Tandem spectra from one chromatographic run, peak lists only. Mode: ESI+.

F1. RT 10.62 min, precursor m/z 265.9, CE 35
249.1 999

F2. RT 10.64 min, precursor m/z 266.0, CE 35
249.1 999
247.0 11

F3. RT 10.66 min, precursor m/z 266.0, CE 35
249.0 999

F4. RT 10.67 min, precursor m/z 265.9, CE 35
249.1 999

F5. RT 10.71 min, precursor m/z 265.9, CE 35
249.1 999
247.1 11

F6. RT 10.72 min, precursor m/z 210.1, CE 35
192.9 999
175.0 80
193.9 59

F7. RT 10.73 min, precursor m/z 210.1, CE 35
192.9 999
174.9 76
194.0 39

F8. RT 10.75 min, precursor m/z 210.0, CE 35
193.0 999
175.0 79
194.1 41

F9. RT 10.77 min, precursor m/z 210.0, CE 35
192.9 999
174.9 66
194.0 49

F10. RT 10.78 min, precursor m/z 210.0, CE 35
192.9 999
175.0 70
194.0 42

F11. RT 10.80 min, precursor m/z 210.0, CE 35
192.9 999
174.9 77
194.0 46

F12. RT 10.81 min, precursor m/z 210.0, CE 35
192.9 999
175.0 87
193.9 50

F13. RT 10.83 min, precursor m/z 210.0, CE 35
192.9 999
174.9 76
194.0 59

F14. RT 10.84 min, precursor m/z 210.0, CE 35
192.9 999
175.0 80
194.1 42

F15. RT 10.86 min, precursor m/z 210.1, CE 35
192.9 999
175.0 73
194.0 51

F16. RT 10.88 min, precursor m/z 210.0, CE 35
192.9 999
175.1 83
194.0 43

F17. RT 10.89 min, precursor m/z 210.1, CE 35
192.9 999
174.9 80
194.0 55

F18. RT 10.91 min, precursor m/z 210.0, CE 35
192.9 999
175.0 73
193.9 46

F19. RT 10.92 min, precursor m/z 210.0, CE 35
192.9 999
175.0 77
194.1 45

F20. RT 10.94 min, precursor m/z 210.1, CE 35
192.9 999
175.0 77
194.0 46

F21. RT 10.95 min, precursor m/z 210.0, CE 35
192.9 999
175.0 69
194.1 44

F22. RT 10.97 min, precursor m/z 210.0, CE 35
192.9 999
175.0 71
194.0 50

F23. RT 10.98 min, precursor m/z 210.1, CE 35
193.0 999
175.0 75
194.0 44

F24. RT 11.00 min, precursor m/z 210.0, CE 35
193.0 999
174.9 77
194.0 48

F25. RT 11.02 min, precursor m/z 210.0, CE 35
192.9 999
175.0 69
194.0 35

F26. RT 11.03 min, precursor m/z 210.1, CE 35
192.9 999
175.0 78
194.0 49

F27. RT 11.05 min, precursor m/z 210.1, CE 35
192.9 999
175.1 76
194.0 55

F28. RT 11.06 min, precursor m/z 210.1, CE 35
192.9 999
175.0 79
193.9 53

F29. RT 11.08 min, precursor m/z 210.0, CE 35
192.9 999
175.0 75
193.9 51

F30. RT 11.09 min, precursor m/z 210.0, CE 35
192.9 999
175.0 77
194.0 51

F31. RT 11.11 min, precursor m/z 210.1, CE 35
193.0 999
175.0 78
193.9 39

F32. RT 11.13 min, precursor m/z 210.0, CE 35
192.9 999
175.0 77
194.0 51

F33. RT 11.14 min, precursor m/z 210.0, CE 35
192.9 999
174.9 69
194.0 53

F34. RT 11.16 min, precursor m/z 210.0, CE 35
192.9 999
174.9 77
194.0 37

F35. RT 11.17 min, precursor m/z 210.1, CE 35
192.9 999
175.0 70
193.9 41

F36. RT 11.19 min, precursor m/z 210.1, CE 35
193.0 999
175.0 74
194.1 54

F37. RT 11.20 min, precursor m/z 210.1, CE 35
193.0 999
175.0 80
193.9 47

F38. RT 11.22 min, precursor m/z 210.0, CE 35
192.9 999
175.0 67
194.0 55

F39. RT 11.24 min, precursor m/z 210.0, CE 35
192.9 999
175.0 85
194.0 47

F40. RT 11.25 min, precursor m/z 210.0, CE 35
192.9 999
174.9 76
194.0 57

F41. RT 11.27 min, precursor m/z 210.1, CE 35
192.9 999
174.9 72
193.9 48

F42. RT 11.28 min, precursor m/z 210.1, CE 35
192.9 999
174.9 77
194.0 41

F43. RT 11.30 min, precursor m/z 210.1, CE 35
192.9 999
174.9 65
194.0 63

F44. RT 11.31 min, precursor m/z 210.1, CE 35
192.9 999
174.9 74
194.0 58

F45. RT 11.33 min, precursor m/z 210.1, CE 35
192.9 999
174.9 82
193.9 61

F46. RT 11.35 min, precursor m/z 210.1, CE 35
193.0 999
175.0 66
193.9 47

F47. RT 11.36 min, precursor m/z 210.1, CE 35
192.9 999
175.1 78
194.0 64

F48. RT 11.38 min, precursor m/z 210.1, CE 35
193.0 999
174.9 69
194.0 41

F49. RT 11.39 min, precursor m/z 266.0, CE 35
249.0 999

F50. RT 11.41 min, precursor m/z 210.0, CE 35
192.9 999
175.0 72
193.9 53

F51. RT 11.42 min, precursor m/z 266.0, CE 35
249.0 999
247.0 12

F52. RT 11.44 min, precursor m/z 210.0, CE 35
193.0 999
175.0 72
194.1 39

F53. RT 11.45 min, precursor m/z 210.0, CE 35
192.9 999
174.9 77
193.9 42

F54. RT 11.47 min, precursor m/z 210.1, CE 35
192.9 999
174.9 81
193.9 50

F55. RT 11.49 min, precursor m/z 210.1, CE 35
192.9 999
175.0 71
193.9 60

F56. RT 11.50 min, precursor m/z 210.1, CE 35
192.9 999
175.0 71
194.0 52

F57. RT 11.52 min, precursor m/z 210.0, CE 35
192.9 999
174.9 76
194.0 41

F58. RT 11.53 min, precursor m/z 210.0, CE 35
193.0 999
175.0 69
194.1 45

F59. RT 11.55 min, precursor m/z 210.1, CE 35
192.9 999
175.0 70
193.9 51

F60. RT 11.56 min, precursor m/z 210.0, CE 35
192.9 999
174.9 75
194.0 45

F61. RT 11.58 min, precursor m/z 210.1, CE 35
192.9 999
175.0 75
193.9 53

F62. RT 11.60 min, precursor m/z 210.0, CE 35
192.9 999
174.9 76
194.0 37

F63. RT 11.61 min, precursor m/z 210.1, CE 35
192.9 999
175.1 71
194.1 42

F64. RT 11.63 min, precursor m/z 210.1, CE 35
192.9 999
175.0 78
193.9 56

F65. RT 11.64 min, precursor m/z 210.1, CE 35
192.9 999
175.1 79
194.0 59

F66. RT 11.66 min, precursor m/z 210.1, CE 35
192.9 999
174.9 65
193.9 59

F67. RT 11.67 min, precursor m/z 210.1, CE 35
192.9 999
175.0 80
194.0 30

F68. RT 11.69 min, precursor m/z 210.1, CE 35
192.9 999
175.0 70
194.1 51

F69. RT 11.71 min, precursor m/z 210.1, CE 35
193.0 999
175.0 82
194.0 50

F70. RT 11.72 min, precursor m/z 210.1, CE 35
192.9 999
175.0 72
194.0 40

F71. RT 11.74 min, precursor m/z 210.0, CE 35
192.9 999
174.9 83
193.9 43

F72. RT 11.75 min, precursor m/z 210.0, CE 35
193.0 999
175.1 83
194.1 47

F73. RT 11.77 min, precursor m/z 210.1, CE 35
192.9 999
174.9 81
194.0 48

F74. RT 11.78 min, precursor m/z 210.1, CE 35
192.9 999
174.9 71
193.9 46

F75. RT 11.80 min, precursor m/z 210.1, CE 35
192.9 999
175.1 66
194.0 49

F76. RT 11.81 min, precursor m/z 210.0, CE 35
192.9 999
175.1 68
194.0 40

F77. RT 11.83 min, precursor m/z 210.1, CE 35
192.9 999
174.9 70
194.0 55

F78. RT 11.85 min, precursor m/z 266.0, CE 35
249.1 999

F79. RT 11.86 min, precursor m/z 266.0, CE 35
249.0 999

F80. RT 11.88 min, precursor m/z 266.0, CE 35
249.0 999
237.9 10

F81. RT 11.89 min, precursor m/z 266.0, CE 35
249.0 999

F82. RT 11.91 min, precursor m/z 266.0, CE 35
249.1 999

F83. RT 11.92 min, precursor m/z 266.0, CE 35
249.1 999

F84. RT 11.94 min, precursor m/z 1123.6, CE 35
1065.6 999
1066.6 600
1105.7 242
1067.6 207
1106.7 150
1107.8 71
994.6 48
995.6 42
1037.7 40
1095.6 37

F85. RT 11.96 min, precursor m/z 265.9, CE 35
249.0 999

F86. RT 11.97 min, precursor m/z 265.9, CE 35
249.1 999

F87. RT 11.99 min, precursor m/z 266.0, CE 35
249.1 999

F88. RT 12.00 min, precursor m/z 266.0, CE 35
249.0 999
224.0 11

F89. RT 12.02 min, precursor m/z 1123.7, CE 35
1065.6 999
1066.6 567
1105.6 229
1067.6 198
1106.7 146
994.6 77
1107.7 61
1037.7 40
995.7 33
863.4 31

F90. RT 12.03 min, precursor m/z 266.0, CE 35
249.1 999
247.2 13

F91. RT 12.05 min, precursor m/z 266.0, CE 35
249.0 999

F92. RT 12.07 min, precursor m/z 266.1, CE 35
249.1 999

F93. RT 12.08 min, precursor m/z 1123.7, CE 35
1065.6 999
1066.6 576
1105.7 265
1067.6 193
1106.7 168
994.6 86
1107.8 62
995.6 42
1037.6 41
1096.7 30

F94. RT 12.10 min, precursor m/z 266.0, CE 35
249.1 999

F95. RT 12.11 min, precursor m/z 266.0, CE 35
249.1 999

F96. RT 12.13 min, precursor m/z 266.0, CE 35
249.1 999

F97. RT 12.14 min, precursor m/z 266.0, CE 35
249.0 999

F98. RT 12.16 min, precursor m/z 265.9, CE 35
249.0 999
247.0 11

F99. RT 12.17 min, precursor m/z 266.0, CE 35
249.1 999

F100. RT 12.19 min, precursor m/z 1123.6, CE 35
1065.7 999
1066.6 615
1105.6 228
1067.6 181
1106.6 159
994.5 78
995.6 47
1107.6 47
1037.6 41
1095.5 28

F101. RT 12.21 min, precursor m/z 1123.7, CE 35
1065.6 999
1066.6 674
1105.7 267
1067.8 192
1106.7 126
994.6 89
995.5 51
1107.6 49
1037.6 37
1095.7 24

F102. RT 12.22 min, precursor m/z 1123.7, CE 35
1065.7 999
1066.7 579
1105.7 231
1067.6 171
1106.7 138
994.6 60
1107.7 41
995.6 40
1037.6 34
1038.6 30

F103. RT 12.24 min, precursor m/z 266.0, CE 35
249.0 999

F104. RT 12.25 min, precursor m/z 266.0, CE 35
249.1 999
247.0 10

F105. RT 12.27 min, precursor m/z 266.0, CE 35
249.0 999

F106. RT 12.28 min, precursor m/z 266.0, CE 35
249.1 999

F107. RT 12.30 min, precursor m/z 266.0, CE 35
249.1 999

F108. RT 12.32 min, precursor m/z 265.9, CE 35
249.1 999

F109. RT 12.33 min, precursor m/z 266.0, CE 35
249.0 999

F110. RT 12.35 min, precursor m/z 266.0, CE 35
249.0 999
247.0 11

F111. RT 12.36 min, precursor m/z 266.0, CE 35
249.0 999

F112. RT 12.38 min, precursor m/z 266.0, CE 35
249.1 999

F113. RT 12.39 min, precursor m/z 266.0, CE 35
249.0 999

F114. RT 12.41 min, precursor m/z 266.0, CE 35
249.0 999
246.9 11

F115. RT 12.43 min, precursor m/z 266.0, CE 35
249.1 999

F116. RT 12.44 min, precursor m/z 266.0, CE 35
249.1 999
246.9 11

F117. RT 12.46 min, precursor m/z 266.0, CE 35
249.1 999
246.9 11

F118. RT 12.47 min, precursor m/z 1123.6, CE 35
1065.6 999
1066.6 571
1105.6 246
1067.7 152
1106.7 152
994.6 66
1107.8 45
1037.6 37
995.6 33
1095.8 30

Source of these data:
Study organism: Lotus japonicus
Mass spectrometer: LTQ-FT (Thermo Fisher Scientific)
Run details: tissue: stem; ecotype: MG-20; organism: Lotus japonicus
Dataset: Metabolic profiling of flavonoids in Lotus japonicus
